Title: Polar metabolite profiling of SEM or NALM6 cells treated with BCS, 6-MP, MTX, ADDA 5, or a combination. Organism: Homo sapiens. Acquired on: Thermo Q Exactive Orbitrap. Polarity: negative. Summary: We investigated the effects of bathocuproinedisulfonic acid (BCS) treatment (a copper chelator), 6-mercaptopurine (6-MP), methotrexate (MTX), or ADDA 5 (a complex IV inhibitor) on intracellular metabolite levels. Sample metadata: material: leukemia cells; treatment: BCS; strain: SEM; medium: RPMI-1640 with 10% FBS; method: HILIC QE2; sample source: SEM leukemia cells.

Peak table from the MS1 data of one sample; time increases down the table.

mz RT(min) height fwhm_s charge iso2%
116.984 9.03 1.9e5 24 - -
256.236 9.03 1.9e5 24 - -
854.134 9.03 1.7e5 6 - -
335.043 9.05 1.4e6 7 1 -
363.038 9.05 8.2e5 7 1 -
334.047 9.05 3.4e5 7 - -
408.059 9.05 2.1e5 10 - -
362.042 9.05 2.1e5 7 - -
345.028 9.05 2.0e5 11 - -
333.027 9.05 1.8e5 9 - -
662.104 9.05 2.4e6 8 1 -
540.053 9.05 1.8e6 9 1 -
349.059 9.05 1.2e6 6 1 -
137.037 9.05 4.1e5 19 - -
246.034 9.05 3.7e5 15 - -
123.058 9.05 3.4e5 12 - -
144.032 9.05 2.5e5 13 - -
341.073 9.05 1.8e5 7 - -
407.064 9.05 1.8e5 13 - -
348.062 9.07 3.2e5 6 - -
151.052 9.08 1.0e6 15 - -
149.037 9.08 6.1e5 15 - -
344.046 9.08 4.1e5 16 1 35
317.032 9.08 4.0e5 7 - -
171.031 9.08 3.8e5 16 - -
363.057 9.08 3.4e5 10 - -
126.021 9.08 2.7e5 18 - -
199.073 9.08 2.7e5 13 - -
522.088 9.08 2.1e5 10 - -
449.075 9.10 4.9e5 8 1 -
347.043 9.10 4.2e5 7 - -
390.049 9.10 3.0e5 10 - -
429.048 9.10 2.9e5 6 - -
374.042 9.10 2.0e6 16 - -
387.038 9.10 7.8e5 6 1 49
217.036 9.10 7.3e5 10 - -
379.052 9.10 6.3e5 10 - -
189.005 9.10 6.0e5 7 - -
201.022 9.10 4.5e5 6 - -
264.072 9.10 2.8e5 8 - -
407.012 9.10 2.5e5 31 - -
361.022 9.10 2.5e5 7 - -
390.998 9.10 2.3e5 7 - -
448.078 9.10 2.1e5 6 - -
386.042 9.10 2.0e5 7 - -
192.024 9.13 2.2e6 13 - -
212.076 9.13 1.1e6 29 - -
322.022 9.13 6.7e5 13 - -
369.004 9.13 6.3e5 13 - -
271.004 9.13 5.9e5 6 - -
230.067 9.13 5.6e5 10 - -
369.057 9.13 5.5e5 7 - -
88.988 9.13 5.3e5 16 - -
109.042 9.13 3.6e5 22 - -
365.036 9.13 2.8e5 8 - -
317.052 9.13 2.4e5 15 - -
307.067 9.13 2.1e5 4 - -
421.063 9.13 2.0e5 9 - -
241.012 9.13 2.0e5 4 - -
350.051 9.13 2.0e5 9 - -
300.039 9.15 2.5e6 10 - -
217.047 9.15 2.4e6 12 - -
127.053 9.15 1.6e6 16 - -
83.014 9.15 1.4e6 15 - -
607.939 9.15 1.1e6 18 1 -
373.028 9.15 6.4e5 4 - -
366.069 9.15 4.9e5 6 - -
390.037 9.15 3.6e5 13 - -
394.054 9.15 3.5e5 4 - -
308.982 9.15 3.2e5 4 - -
302.036 9.15 2.9e5 4 - -
226.997 9.15 2.7e5 4 - -
284.268 9.15 2.3e5 4 - -
595.924 9.15 2.3e5 4 - -
231.063 9.18 1.5e6 16 - -
73.029 9.18 6.3e5 9 - -
287.041 9.18 6.2e5 6 - -
115.038 9.18 5.7e5 6 - -
397.964 9.18 3.5e5 4 - -
395.083 9.18 2.9e5 6 - -
468.101 9.18 2.9e5 4 - -
609.936 9.20 4.7e5 4 - -
310.078 9.20 4.5e5 4 - -
393.079 9.20 4.0e5 9 - -
301.043 9.20 3.9e5 7 - -
290.088 9.20 3.4e5 4 - -
456.024 9.20 3.2e5 10 - -
459.090 9.20 3.1e5 4 - -
494.077 9.20 2.7e5 4 - -
111.010 9.23 2.0e6 37 - -
72.993 9.23 7.0e5 13 - -
376.006 9.23 4.8e5 4 - -
245.039 9.23 4.6e5 7 - -
456.086 9.23 4.1e5 13 - -
354.997 9.23 3.4e5 4 - -
94.981 9.25 2.8e6 47 - -
86.001 9.25 2.7e6 22 - -
234.992 9.25 8.2e5 7 - -
283.264 9.25 7.4e5 40 - -
266.088 9.25 4.9e5 4 - -
406.009 9.27 1.7e6 28 - -
375.003 9.27 1.6e6 16 - -
353.062 9.27 1.5e6 13 - -
353.993 9.27 9.9e5 13 - -
253.002 9.27 9.6e5 18 - -
333.068 9.27 5.9e5 4 - -
303.465 9.27 5.2e5 4 - -
394.016 9.27 4.2e5 4 - -
235.046 9.27 3.8e5 4 - -
374.054 9.27 3.6e5 32 - -
496.094 9.27 3.5e5 4 1 -
88.012 9.30 1.4e6 19 - -
170.011 9.30 1.1e6 9 - -
73.029 9.30 9.2e5 18 - -
472.055 9.30 5.2e5 9 - -
393.014 9.30 4.4e5 18 - -
570.996 9.30 4.2e5 4 1 -
375.015 9.30 3.3e5 4 - -
397.110 9.30 3.3e5 16 - -
131.036 9.32 1.4e6 22 - -
117.009 9.32 1.4e6 22 - -
131.047 9.32 1.3e6 13 - -
549.058 9.32 6.9e5 19 1 -
682.132 9.32 4.2e5 12 - -
274.057 9.32 3.9e5 6 - -
431.094 9.32 3.6e5 4 - -
112.989 9.35 1.6e6 25 - -
157.015 9.35 1.3e6 18 - -
229.977 9.35 1.2e6 28 - -
389.013 9.35 5.8e5 22 - -
379.089 9.35 3.5e5 18 - -
488.074 9.35 3.2e5 4 - -
174.998 9.37 2.0e6 6 - -
272.089 9.37 1.4e6 60 - -
175.055 9.37 1.3e6 6 - -
231.051 9.37 4.3e5 16 - -
235.047 9.37 4.2e5 4 - -
571.055 9.37 4.0e5 4 - -
291.036 9.37 3.8e5 4 - -
190.037 9.40 1.3e6 38 - -
361.048 9.40 6.4e5 23 - -
432.061 9.40 4.5e5 13 - -
459.088 9.40 3.5e5 7 - -
390.998 9.40 2.9e5 4 - -
410.103 9.40 2.9e5 18 - -
337.089 9.42 1.2e6 10 - -
157.125 9.42 6.5e5 28 - -
339.057 9.42 5.9e5 32 - -
229.047 9.42 5.1e5 9 - -
490.084 9.42 4.5e5 7 - -
505.063 9.42 2.8e5 4 - -
474.088 9.42 2.7e5 4 - -
255.062 9.44 1.5e6 9 1 -
169.015 9.44 7.1e5 12 - -
76.970 9.44 4.7e5 13 - -
503.079 9.44 4.7e5 6 - -
468.100 9.44 4.6e5 8 - -
391.088 9.44 4.3e5 20 - -
72.993 9.44 4.2e5 9 - -
115.038 9.44 4.2e5 7 - -
390.049 9.44 3.1e5 16 - -
447.059 9.44 3.0e5 6 - -
233.155 9.44 2.9e5 4 - -
476.086 9.44 2.9e5 4 - -
273.073 9.44 2.9e5 8 - -
437.020 9.44 2.7e5 18 - -
135.058 9.47 1.6e6 10 - -
345.058 9.47 1.4e6 15 1 -
332.076 9.47 8.2e5 54 - -
254.992 9.47 8.2e5 7 1 -
291.072 9.47 6.8e5 10 1 -
242.067 9.47 5.0e5 9 - -
141.021 9.47 4.6e5 25 - -
168.013 9.47 4.1e5 20 - -
348.058 9.47 3.8e5 16 - -
338.093 9.47 3.0e5 4 - -
284.268 9.47 2.8e5 4 - -
360.094 9.47 2.6e5 12 - -
450.090 9.47 2.5e5 12 - -
535.075 9.47 1.8e5 25 - -
381.981 9.49 2.4e6 18 1 9
393.048 9.49 2.3e6 10 1 -
321.047 9.49 1.7e6 25 - -
461.075 9.49 7.7e5 9 1 -
392.052 9.49 5.8e5 12 - -
293.052 9.49 4.1e5 13 - -
153.068 9.49 4.0e5 7 - -
535.027 9.49 3.7e5 28 - -
224.044 9.49 2.8e5 4 - -
513.121 9.49 2.8e5 4 - -
251.041 9.49 2.5e5 4 - -
278.052 9.49 2.5e5 9 - -
236.998 9.49 2.1e5 6 - -
361.022 9.49 2.1e5 9 - -
243.062 9.49 1.9e5 9 - -
381.068 9.49 1.9e5 4 - -
314.052 9.49 1.9e5 12 - -
460.079 9.49 1.8e5 9 - -
489.069 9.51 3.8e5 13 - -
247.046 9.52 1.6e6 19 1 -
